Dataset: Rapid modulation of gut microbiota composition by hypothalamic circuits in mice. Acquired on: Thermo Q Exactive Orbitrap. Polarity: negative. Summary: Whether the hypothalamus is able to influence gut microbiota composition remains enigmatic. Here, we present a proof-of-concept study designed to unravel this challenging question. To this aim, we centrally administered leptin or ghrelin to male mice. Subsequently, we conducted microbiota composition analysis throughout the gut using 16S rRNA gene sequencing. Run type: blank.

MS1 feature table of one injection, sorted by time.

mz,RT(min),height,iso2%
197.9636,5.59,7.3e4,-
183.0558,5.59,5.2e4,-
156.0317,5.59,3.5e4,-
187.0622,5.59,2.5e4,-
253.8350,5.59,2.2e4,-
158.0106,5.64,9.4e4,-
194.9067,5.64,7.3e4,-
219.0149,5.64,3.0e4,-
138.9719,5.70,5.8e4,-
152.0113,5.70,3.2e4,-
109.0169,5.75,3.4e4,-
121.0420,5.75,2.7e4,-
157.8730,5.75,2.5e4,-
117.9300,5.75,2.4e4,-
145.0156,5.75,2.2e4,-
164.8920,5.75,2.0e4,-
91.0273,5.81,1.8e5,-
115.0050,5.81,1.2e5,-
61.9863,5.81,7.2e4,-
222.8963,5.81,3.7e4,-
194.1044,5.81,3.5e4,-
167.0109,5.81,3.3e4,-
211.0365,5.81,3.1e4,-
170.0470,5.81,2.9e4,-
190.0267,5.81,2.8e4,-
276.9316,5.81,2.5e4,-
180.8413,5.81,2.5e4,-
139.0049,5.86,1.8e5,-
137.0005,5.86,1.4e5,-
153.0317,5.86,8.5e4,-
220.8989,5.86,7.7e4,-
512.2678,5.86,4.0e4,-
173.0575,5.86,3.6e4,-
166.0268,5.86,3.5e4,-
121.9526,5.86,2.7e4,-
166.0156,5.91,1.6e5,-
206.9224,5.91,8.5e4,-
112.9910,5.91,6.4e4,-
119.0362,5.91,3.3e4,-
191.9296,5.91,3.1e4,-
255.0288,5.91,2.5e4,-
146.9840,5.97,2.6e4,-
363.8349,5.97,1.9e4,-
181.0263,6.02,3.1e4,-
183.0052,6.07,1.0e5,-
84.0207,6.07,4.2e4,-
217.0718,6.07,2.3e4,-
128.9302,6.07,2.3e4,-
90.9808,6.13,1.9e5,-
164.9951,6.13,6.0e4,-
213.8799,6.13,4.7e4,-
229.0130,6.13,4.6e4,-
187.0265,6.13,3.1e4,-
182.9696,6.13,2.8e4,-
280.8540,6.13,2.7e4,-
179.0575,6.13,2.7e4,-
150.0320,6.13,2.7e4,-
244.9857,6.13,2.5e4,-
358.9379,6.13,2.4e4,-
340.2036,6.13,2.3e4,-
140.0114,6.18,6.2e4,-
197.0438,6.18,4.0e4,-
228.9851,6.23,1.9e5,-
100.0049,6.23,1.8e5,-
147.0310,6.23,1.2e5,-
115.0162,6.23,1.0e5,-
153.8697,6.23,3.0e4,-
145.0156,6.23,2.4e4,-
112.9562,6.23,2.2e4,-
88.0046,6.29,1.0e5,-
183.0010,6.29,9.9e4,-
332.8951,6.29,9.4e4,-
248.0797,6.29,7.2e4,-
91.0183,6.29,4.7e4,-
92.0106,6.29,4.3e4,-
183.0573,6.29,4.2e4,-
90.9896,6.29,4.1e4,-
273.0757,6.29,3.7e4,-
264.8800,6.29,3.6e4,-
175.0116,6.29,3.4e4,-
150.0018,6.29,3.4e4,-
229.0878,6.29,3.3e4,-
249.9423,6.29,2.2e4,-
267.9523,6.29,2.0e4,-
164.0477,6.34,1.5e5,-
316.9213,6.34,1.3e5,-
136.0164,6.34,1.1e5,-
96.9611,6.34,1.1e5,-
514.2839,6.34,1.0e5,-
289.9020,6.34,8.5e4,-
110.9771,6.34,7.4e4,-
177.0423,6.34,2.9e4,-
158.0581,6.34,2.8e4,-
167.0473,6.34,2.8e4,-
126.9063,6.40,7.5e4,-
417.8733,6.40,4.2e4,-
134.9770,6.40,3.5e4,-
110.9865,6.40,2.7e4,-
173.0941,6.40,2.6e4,-
91.0198,6.45,4.5e4,-
